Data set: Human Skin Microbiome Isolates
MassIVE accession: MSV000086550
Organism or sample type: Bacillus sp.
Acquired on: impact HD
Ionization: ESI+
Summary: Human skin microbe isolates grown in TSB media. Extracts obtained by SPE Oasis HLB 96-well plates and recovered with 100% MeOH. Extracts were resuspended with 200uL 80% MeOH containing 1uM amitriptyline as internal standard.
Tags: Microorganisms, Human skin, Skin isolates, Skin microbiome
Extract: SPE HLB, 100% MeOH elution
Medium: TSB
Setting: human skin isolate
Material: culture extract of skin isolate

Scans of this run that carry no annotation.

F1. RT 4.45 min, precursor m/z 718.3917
86.0683 271
102.0291 505
115.0628 997
136.0541 812
198.1079 277
226.1031 999
226.2019 348
227.1044 213
249.1464 210
328.2385 352
356.2335 560
549.2573 335
549.7645 234
718.3853 245

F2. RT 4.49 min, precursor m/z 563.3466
136.0899 175
143.0637 176
145.0791 205
157.0820 198
159.0961 160
171.0979 167
181.0831 174
182.0990 999
183.1002 326
209.1162 353
223.1324 341
234.0972 171
251.1280 515
432.2481 305

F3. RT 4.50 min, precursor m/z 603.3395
182.0984 138
204.0826 90
288.1453 214
328.1127 85
330.1586 162
380.2124 799
381.2152 227
382.2241 79
414.1899 103
422.2246 88
511.2743 331
512.2778 115
585.3293 85
603.3390 999

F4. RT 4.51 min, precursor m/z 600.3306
182.0991 200
204.0818 109
288.1452 312
330.1579 171
378.2320 91
380.2121 999
381.2144 181
382.2271 119
396.1794 91
414.1889 187
422.2237 145
511.2761 630
512.2778 123
585.3284 145

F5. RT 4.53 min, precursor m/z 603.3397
182.0987 185
204.0833 137
288.1444 238
380.2123 610
381.2143 196
382.2282 999
383.2323 247
424.2419 223
425.2432 73
511.2737 198
512.2797 110
585.3291 84
587.3452 126
603.3395 713

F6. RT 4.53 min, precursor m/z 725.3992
70.0358 177
102.0295 333
115.0627 746
136.0533 699
226.1030 999
231.0820 224
240.2155 252
249.1454 179
342.2550 340
370.2497 462
389.1748 179
437.1888 187
540.7690 177
725.3969 231

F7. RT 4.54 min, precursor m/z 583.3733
136.0901 147
145.0796 96
157.0811 158
164.0876 108
182.0992 999
183.1010 179
209.1154 97
211.1319 159
225.1483 232
235.1335 135
253.1447 458
254.1477 96
270.1728 105
437.1871 125

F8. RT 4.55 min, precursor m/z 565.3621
136.0899 256
143.0633 157
145.0806 169
155.0643 185
157.0807 207
164.0881 160
182.0989 999
183.0992 300
209.1150 179
223.1327 163
225.1480 245
234.0983 197
251.1283 201
253.1441 550

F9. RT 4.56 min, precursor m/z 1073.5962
226.2376 130
227.0872 153
279.0867 100
483.3521 97
1021.5370 120
1037.5692 150
1038.5649 326
1039.5470 501
1040.5461 303
1055.5854 294
1056.5735 808
1057.5706 479
1058.5760 175
1073.5939 999

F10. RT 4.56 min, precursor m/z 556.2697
525.2514 47
525.7502 40
533.7625 25
534.2543 102
534.7571 62
538.2525 29
538.7590 38
541.2664 35
542.2726 61
542.7723 53
547.2638 157
547.7623 123
548.2674 40
556.2683 999

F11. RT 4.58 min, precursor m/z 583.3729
136.0901 146
143.0644 104
157.0815 118
164.0871 106
171.0969 104
182.0992 999
183.1019 190
209.1162 162
223.1327 222
225.1476 112
234.0982 101
251.1288 258
253.1448 208
432.2465 109

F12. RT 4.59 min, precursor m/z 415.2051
107.0589 135
110.0482 50
119.0618 999
120.0670 123
123.0596 49
130.9778 134
135.0579 153
145.0791 58
148.9887 55
168.0733 53
207.0485 54

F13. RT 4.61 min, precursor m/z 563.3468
105.0441 165
121.0404 149
145.0793 275
155.0639 201
157.0811 265
171.0961 217
181.0835 166
182.0985 999
183.1026 158
209.1157 238
223.1308 172
234.0993 158
251.1285 297
253.1429 317

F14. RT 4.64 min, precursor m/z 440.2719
95.0601 56
109.0770 57
133.0785 59
143.0647 58
145.0796 112
157.0806 69
171.0965 56
183.0986 49
197.1147 53
243.2186 75
268.2489 69
299.2464 999
300.2515 195
438.1919 50

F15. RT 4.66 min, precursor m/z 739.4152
70.0373 204
102.0294 494
115.0622 591
136.0542 316
198.1052 446
226.1029 999
231.0837 230
240.2165 232
342.2529 281
370.2516 331
389.1729 293
554.7773 288
644.0081 573
739.4163 323

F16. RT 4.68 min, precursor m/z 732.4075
70.0359 181
102.0292 367
115.0625 724
136.0530 742
198.1064 211
226.1031 999
231.0833 185
249.1451 181
254.2345 270
356.2710 304
384.2670 543
540.7676 177
541.2695 165
732.4071 310

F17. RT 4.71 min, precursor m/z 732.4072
70.0358 205
84.0169 175
102.0295 387
115.0624 896
136.0537 830
198.1070 218
226.1030 999
231.0821 204
249.1458 169
254.2344 336
356.2711 272
384.2668 529
540.7695 204
732.4078 291

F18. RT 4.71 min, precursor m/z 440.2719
95.0590 38
109.0748 29
111.0907 22
123.0930 28
154.9902 50
173.0014 35
243.2173 20
268.2498 139
269.2524 35
299.2473 999
300.2495 223
437.1871 63
438.1917 50

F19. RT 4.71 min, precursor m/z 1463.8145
663.3690 8
751.3817 16
751.8836 9
966.4578 35
967.4614 13
968.4662 7
1080.5433 9
1445.8118 7
1446.7886 9
1447.8147 7
1463.8164 999

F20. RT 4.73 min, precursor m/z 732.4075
70.0358 197
86.0689 232
102.0293 442
115.0623 879
136.0534 916
198.1062 265
226.1035 999
231.0824 167
254.2334 370
356.2713 291
384.2668 482
389.1745 165
540.7672 167
732.4035 248

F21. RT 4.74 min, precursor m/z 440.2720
85.0753 34
95.0587 51
98.9584 31
107.0612 30
109.0748 38
123.0944 38
131.0632 39
268.2504 217
269.2557 49
299.2474 999
300.2510 279
301.2497 29
437.1887 75
438.1951 48

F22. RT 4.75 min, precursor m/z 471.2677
95.0585 50
98.9586 96
109.0760 43
123.0929 37
154.9898 135
173.0031 26
299.2474 999
300.2500 259
301.2526 26

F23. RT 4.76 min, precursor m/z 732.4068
70.0369 205
102.0298 465
115.0626 935
136.0536 724
198.1055 179
203.0858 145
226.1022 999
249.1471 160
254.2346 293
356.2711 192
384.2663 388
622.0339 156
644.0089 290
732.4079 219

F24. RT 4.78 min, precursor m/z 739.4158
70.0357 176
102.0294 342
115.0626 779
136.0532 549
198.1056 208
226.1032 999
231.0819 144
268.2496 254
370.2874 198
389.1748 160
398.2849 431
399.2872 140
540.7681 172
739.4142 327

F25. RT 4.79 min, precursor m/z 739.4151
70.0359 205
102.0295 398
115.0624 780
136.0533 689
198.1067 219
226.1035 999
231.0823 168
268.2509 309
370.2872 292
389.1735 168
398.2835 481
399.2862 169
540.7697 243
739.4150 301

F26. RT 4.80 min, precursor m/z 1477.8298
485.2967 16
758.8879 12
949.4384 18
966.4647 128
967.4673 53
968.4653 26
1080.5442 42
1081.5292 25
1449.8394 14
1459.8184 14
1460.8256 25
1461.8199 19
1462.7985 12
1477.8282 999

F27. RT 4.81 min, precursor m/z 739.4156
70.0357 210
86.0690 208
102.0295 462
115.0627 895
136.0537 811
198.1067 204
226.1033 999
231.0828 220
249.1459 208
268.2510 409
370.2867 269
398.2830 542
540.7676 215
739.4151 261

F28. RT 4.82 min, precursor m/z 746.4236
70.0356 164
102.0291 292
115.0625 589
136.0534 395
198.1061 293
226.1037 999
231.0821 193
254.2349 271
356.2720 279
384.2661 396
389.1762 215
554.7862 235
555.2841 256
746.4216 264

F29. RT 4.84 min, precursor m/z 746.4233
70.0357 204
102.0297 252
115.0622 610
136.0533 359
198.1068 226
226.1037 999
231.0829 225
254.2343 224
356.2699 204
384.2675 342
389.1742 163
554.7855 210
555.2864 186
746.4212 211

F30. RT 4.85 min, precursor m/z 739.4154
70.0360 188
102.0301 414
115.0624 717
136.0541 494
198.1055 212
226.1031 999
231.0838 182
249.1453 203
268.2511 307
370.2866 263
380.2720 304
398.2832 529
644.0092 233
739.4127 190

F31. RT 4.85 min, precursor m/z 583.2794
171.0948 22
371.2290 46
441.3066 53
442.3159 27
467.2894 30
483.2843 101
484.2845 35
485.2972 999
486.3021 454
487.3052 54
558.0203 27

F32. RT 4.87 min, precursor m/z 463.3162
93.0433 468
105.0446 765
107.0612 427
119.0617 477
131.0627 570
133.0783 425
143.0631 571
145.0801 999
157.0804 460
159.0963 579
169.0814 366
171.0978 617
185.1141 399
197.1139 469

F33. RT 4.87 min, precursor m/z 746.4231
70.0368 177
102.0292 458
115.0623 390
136.0529 429
198.1074 234
226.1035 999
227.1062 204
231.0827 212
254.2344 180
384.2657 295
389.1784 169
398.2807 191
696.8872 126
746.4197 125

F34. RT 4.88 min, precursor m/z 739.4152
70.0358 132
86.0685 121
102.0290 324
115.0625 656
136.0538 544
226.1033 999
268.2539 244
370.2888 209
380.2676 320
398.2834 372
540.7704 224
644.0150 652
645.0114 180
739.4151 209

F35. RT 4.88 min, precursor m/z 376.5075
112.9665 55
130.9785 64
148.9908 102
167.0039 44
223.0334 47
255.2180 999
256.2226 125
318.2309 20
320.2451 131
374.3179 89

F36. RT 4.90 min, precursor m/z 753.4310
70.0359 128
102.0292 383
115.0629 384
136.0534 272
198.1067 141
226.1030 999
227.1057 147
231.0826 141
268.2500 252
370.2875 241
389.1747 180
398.2825 372
554.7847 242
753.4321 191

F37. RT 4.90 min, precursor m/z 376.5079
130.9788 145
148.9907 137
167.0000 43
223.0321 103
255.2196 999
256.2225 92
318.2328 100
320.2440 49
331.1060 30
374.3197 88

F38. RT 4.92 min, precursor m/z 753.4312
102.0296 300
115.0627 484
136.0540 328
198.1067 234
226.1031 999
231.0817 165
268.2503 258
370.2879 186
389.1746 182
398.2823 396
554.7828 266
555.2861 189
620.3034 139
753.4308 240

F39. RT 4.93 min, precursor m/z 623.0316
289.9301 70
331.9438 115
351.9513 95
393.9630 231
413.9702 131
415.9659 130
455.9828 203
457.9785 72
475.9895 220
477.9850 372
540.0036 999
541.0066 95
558.0148 343
623.0311 874

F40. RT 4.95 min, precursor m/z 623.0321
289.9319 85
331.9447 146
351.9511 109
393.9637 275
413.9703 167
415.9669 156
455.9827 218
457.9788 66
475.9893 252
477.9846 408
540.0035 999
541.0052 99
558.0146 353
623.0312 895

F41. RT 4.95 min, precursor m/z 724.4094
84.0173 147
101.0446 149
102.0295 381
115.0621 966
136.0534 782
198.1074 245
226.1030 999
249.1452 156
368.2705 513
369.2743 165
389.1720 179
540.7698 231
541.2720 186
724.4071 218

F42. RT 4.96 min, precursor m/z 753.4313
102.0295 372
115.0620 620
136.0534 458
198.1077 279
226.1035 999
227.1048 168
231.0832 232
268.2527 239
370.2878 221
389.1773 183
398.2844 368
554.7861 427
555.2895 244
753.4305 192

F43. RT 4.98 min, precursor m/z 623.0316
289.9313 74
331.9440 128
351.9516 93
393.9638 229
413.9704 137
415.9657 130
455.9824 202
457.9796 65
475.9895 228
477.9855 365
540.0034 999
541.0053 82
558.0142 310
623.0313 767

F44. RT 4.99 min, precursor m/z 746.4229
86.0686 200
102.0292 570
115.0624 834
136.0539 840
226.1031 999
249.1471 183
282.2673 348
384.3033 316
389.1761 178
412.2989 572
540.7703 220
541.2716 178
743.8793 217
746.4229 262

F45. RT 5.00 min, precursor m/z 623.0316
289.9309 84
331.9442 142
351.9521 93
393.9644 254
413.9707 161
415.9667 142
455.9826 198
457.9786 74
475.9900 254
477.9851 393
540.0037 999
541.0069 86
558.0144 349
623.0314 800

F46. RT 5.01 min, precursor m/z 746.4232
70.0357 260
86.0689 298
102.0295 339
115.0626 938
136.0530 862
198.1075 281
226.1036 999
282.2673 437
384.3014 312
389.1765 222
412.2984 454
540.7679 278
737.9181 202
746.4201 400

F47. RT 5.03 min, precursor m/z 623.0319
289.9320 77
331.9443 141
351.9523 91
393.9645 239
413.9711 162
415.9673 144
455.9832 204
457.9799 74
475.9903 234
477.9854 417
540.0040 999
541.0063 97
558.0151 363
623.0313 792

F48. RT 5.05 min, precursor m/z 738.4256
70.0359 207
102.0294 400
115.0623 807
136.0537 444
198.1070 177
226.1031 999
227.1075 126
231.0828 204
368.2702 400
389.1711 169
554.7883 221
620.3112 163
644.0106 743
738.4310 186

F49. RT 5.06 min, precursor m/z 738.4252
70.0351 243
102.0299 617
115.0622 697
136.0534 516
198.1047 301
226.1035 999
231.0820 217
330.1555 187
340.2741 175
368.2724 467
389.1767 269
554.7885 178
555.2827 199
644.0114 651

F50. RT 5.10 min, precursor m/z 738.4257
86.0686 158
102.0299 111
115.0102 126
115.0616 251
136.0543 182
198.1102 78
226.1029 262
227.1115 65
249.1481 85
368.2758 97
554.7825 62
637.3384 68
644.0118 999
645.0149 207

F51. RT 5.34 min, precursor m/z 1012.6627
86.0694 108
227.1581 273
326.2305 93
328.2024 812
329.2047 122
441.2883 999
442.2927 270
459.2797 134
554.3767 619
555.3808 254
653.4493 365
654.4509 189
685.4502 576
686.4563 300

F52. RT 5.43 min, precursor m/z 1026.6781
227.1600 256
328.1766 122
342.2189 685
343.2224 145
441.2654 499
455.3073 999
456.3106 315
459.2795 137
568.3931 746
569.3962 259
667.4631 466
668.4668 161
685.4498 721
686.4546 299

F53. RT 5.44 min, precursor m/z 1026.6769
227.1605 250
328.1768 159
342.2187 688
343.2217 160
441.2658 490
455.3065 999
456.3091 262
568.3948 693
569.3979 245
572.3613 133
667.4662 363
668.4677 158
685.4517 663
686.4553 238

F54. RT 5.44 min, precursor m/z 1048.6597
441.2662 9
455.3156 15
667.4683 12
686.4528 10
707.4375 42
708.4231 19
709.4386 11
733.5057 7
804.4833 42
805.4780 15
878.4723 8
935.5739 16
936.5818 15
1048.6593 999

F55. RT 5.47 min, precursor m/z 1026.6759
227.1605 245
328.1763 120
342.2185 653
343.2240 142
441.2654 440
442.2687 130
455.3069 999
456.3093 213
568.3936 715
569.3998 212
667.4612 333
668.4640 135
685.4497 658
686.4551 244

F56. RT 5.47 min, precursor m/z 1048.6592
455.2939 14
456.3057 13
707.4340 43
708.4532 16
804.4783 56
805.4966 30
935.5671 19
936.5830 14
1046.6455 23
1048.6581 999

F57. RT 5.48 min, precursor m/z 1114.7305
227.1597 263
328.1779 186
356.2334 688
441.2645 523
442.2674 147
469.3227 999
470.3254 244
533.3164 157
582.4085 767
583.4111 258
681.4803 501
682.4813 181
759.4886 679
760.4930 317

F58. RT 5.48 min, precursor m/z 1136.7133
781.4860 24
782.4724 19
818.5015 51
819.4948 15
1136.7120 999

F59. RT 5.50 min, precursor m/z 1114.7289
227.1594 306
328.1784 254
356.2346 750
357.2378 154
441.2648 600
469.3233 999
470.3266 249
533.3129 196
582.4079 849
583.4142 359
681.4809 543
682.4833 218
759.4879 714
760.4897 265

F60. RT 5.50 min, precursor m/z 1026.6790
227.1596 372
328.1766 195
342.2183 697
343.2212 183
441.2635 542
455.3050 999
456.3121 258
459.2746 252
568.3937 978
569.3965 338
667.4588 468
668.4618 210
685.4479 705
686.4559 298

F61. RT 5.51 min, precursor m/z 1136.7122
781.4637 35
782.4653 33
818.4930 63
1136.7104 999

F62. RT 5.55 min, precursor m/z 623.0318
289.9315 85
331.9445 133
351.9510 97
393.9641 246
413.9707 165
415.9670 137
455.9825 213
457.9801 77
475.9897 245
477.9859 382
540.0040 999
541.0068 81
558.0155 314
623.0317 793

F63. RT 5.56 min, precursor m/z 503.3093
311.2820 61
319.0894 56
389.2364 125
390.2400 114
459.3193 136
485.3030 47
503.3098 999

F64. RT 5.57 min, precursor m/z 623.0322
289.9319 75
331.9435 136
351.9523 87
393.9637 262
413.9716 157
415.9662 140
455.9828 218
457.9786 59
475.9900 238
477.9853 398
540.0037 999
541.0064 93
558.0149 309
623.0317 748

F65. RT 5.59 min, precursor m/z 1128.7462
227.1602 210
328.1776 170
370.2512 654
441.2648 664
442.2684 161
483.3385 999
484.3433 269
554.3534 132
596.4272 852
597.4289 293
695.4949 485
696.4995 232
759.4906 742
760.4925 367

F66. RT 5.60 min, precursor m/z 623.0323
289.9315 92
331.9447 141
351.9518 105
393.9635 287
413.9710 175
415.9674 129
455.9830 206
457.9779 81
475.9897 289
477.9851 388
540.0040 999
541.0059 94
558.0147 317
623.0316 764

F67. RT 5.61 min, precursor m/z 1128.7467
227.1603 259
328.1793 157
370.2516 633
441.2666 677
442.2699 200
483.3387 999
484.3416 305
533.3155 160
596.4267 899
597.4297 277
695.4974 552
696.5003 208
759.4889 665
760.4916 365

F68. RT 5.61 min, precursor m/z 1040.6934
227.1602 230
328.1774 141
356.2350 653
357.2383 168
441.2654 500
459.2772 142
469.3223 999
470.3267 212
582.4093 704
583.4140 256
681.4809 409
682.4839 141
685.4503 683
686.4523 285

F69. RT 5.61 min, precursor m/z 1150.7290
596.4271 9
781.4689 67
782.4797 12
832.5073 38
833.5171 23
1150.7299 999

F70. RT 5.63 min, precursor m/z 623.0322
289.9317 82
331.9438 147
351.9504 100
393.9638 272
413.9710 162
415.9666 133
455.9833 216
457.9767 71
475.9893 238
477.9850 411
540.0038 999
541.0058 102
558.0151 375
623.0309 861

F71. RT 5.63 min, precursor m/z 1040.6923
227.1602 248
328.1777 164
356.2354 758
357.2379 154
441.2654 535
442.2698 130
469.3230 999
470.3263 286
582.4103 713
583.4124 272
681.4794 373
682.4845 174
685.4507 693
686.4540 282

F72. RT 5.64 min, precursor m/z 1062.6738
470.3247 6
583.4185 5
685.4508 8
707.4320 49
708.4423 16
818.4928 33
819.4938 15
820.5021 5
949.5874 14
950.5863 7
1060.6581 7
1062.6748 999

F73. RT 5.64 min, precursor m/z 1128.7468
227.1591 183
328.1765 133
370.2509 501
441.2661 581
442.2734 150
483.3385 999
484.3436 302
533.3124 139
596.4262 811
597.4323 315
695.4962 380
696.4958 187
759.4889 605
760.4924 288

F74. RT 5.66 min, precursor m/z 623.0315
289.9315 100
331.9436 160
351.9504 96
393.9640 268
413.9707 178
415.9668 152
455.9827 252
457.9794 73
475.9892 289
477.9853 417
540.0038 999
541.0059 99
558.0146 352
623.0315 859

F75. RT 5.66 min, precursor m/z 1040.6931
227.1597 255
328.1775 206
356.2353 701
357.2392 122
441.2659 500
442.2682 135
469.3231 999
470.3269 246
582.4102 712
583.4132 276
681.4802 344
682.4849 151
685.4507 704
686.4531 279

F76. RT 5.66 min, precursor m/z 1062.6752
469.3235 5
686.4571 7
707.4373 59
708.4370 23
818.4924 31
819.4961 17
949.5884 21
950.5984 5
1044.6947 5
1060.6559 17
1062.6749 999

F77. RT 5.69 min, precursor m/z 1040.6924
227.1612 209
356.2346 726
357.2381 148
441.2646 503
442.2672 169
469.3227 999
470.3279 202
572.3640 172
582.4102 772
583.4139 221
681.4808 278
682.4844 143
685.4492 644
686.4567 276

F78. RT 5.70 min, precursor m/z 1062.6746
503.3092 29
707.4237 54
708.4279 31
818.4924 52
836.4899 36
949.5938 47
1060.6531 53
1062.6716 999

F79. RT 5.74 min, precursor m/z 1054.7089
227.1607 293
328.1782 152
370.2512 726
371.2554 138
441.2664 515
483.3388 999
484.3414 283
572.3627 123
596.4257 739
597.4304 246
685.4506 781
686.4542 319
695.4963 378
696.5006 166

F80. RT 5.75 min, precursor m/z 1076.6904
597.4279 5
707.4318 44
708.4347 16
832.5089 36
833.5185 10
834.5182 6
963.6035 13
964.6019 6
1076.6902 999

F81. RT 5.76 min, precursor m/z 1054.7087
227.1606 280
328.1772 170
370.2514 785
371.2549 160
441.2659 542
442.2690 135
483.3396 999
484.3426 334
596.4264 739
597.4306 292
685.4510 750
686.4544 320
695.4957 369
696.4993 158

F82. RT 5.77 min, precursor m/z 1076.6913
299.2451 5
483.3419 6
685.4459 7
686.4649 6
707.4343 41
708.4368 17
709.4417 6
832.5086 24
833.5062 13
963.6060 14
964.6089 9
1074.6689 8
1076.6903 999

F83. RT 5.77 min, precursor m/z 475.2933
251.0330 999
252.0361 145
269.0461 39
307.0978 744
308.1014 172
363.1631 599
364.1657 158
419.2339 36
473.3385 27

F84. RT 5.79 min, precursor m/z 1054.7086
227.1604 300
328.1769 167
370.2518 767
371.2542 169
441.2661 544
459.2740 113
483.3391 999
484.3427 267
596.4261 701
597.4289 226
685.4506 662
686.4521 269
695.4979 295
696.5004 137

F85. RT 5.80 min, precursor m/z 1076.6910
299.2460 9
519.2642 6
523.4744 8
686.4548 6
707.4330 39
708.4290 13
832.5104 34
833.5167 10
836.4628 10
837.4650 8
963.6061 18
964.5939 5
1074.6775 43
1076.6915 999

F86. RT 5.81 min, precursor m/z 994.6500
227.1609 343
310.1907 284
328.1804 237
328.1976 223
342.1929 164
423.2770 216
441.2716 544
536.3664 177
554.3727 408
653.4501 170
685.4519 999
686.4513 401
881.5657 174
994.6499 835

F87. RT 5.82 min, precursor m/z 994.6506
86.0689 173
199.1640 172
227.1607 414
229.1032 223
310.1905 357
328.1796 331
342.1930 209
423.2785 373
441.2714 647
536.3641 181
554.3756 477
685.4505 999
686.4543 450
994.6506 844

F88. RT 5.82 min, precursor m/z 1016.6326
707.4297 6
772.4523 6
903.5498 6
1016.6326 999

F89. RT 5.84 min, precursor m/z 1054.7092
227.1623 202
370.2491 726
441.2665 639
442.2702 154
459.2782 186
481.3220 272
483.3381 999
484.3412 255
554.3491 150
596.4270 635
597.4292 312
685.4543 577
686.4526 320
695.4943 501

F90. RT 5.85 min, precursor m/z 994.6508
227.1599 408
229.1032 202
245.1721 177
310.1907 388
328.1790 363
342.1928 190
423.2790 324
441.2722 620
536.3649 198
554.3746 445
653.4486 165
685.4515 999
686.4526 399
994.6494 822

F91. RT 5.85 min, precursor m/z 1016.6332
707.4352 6
1016.6329 999
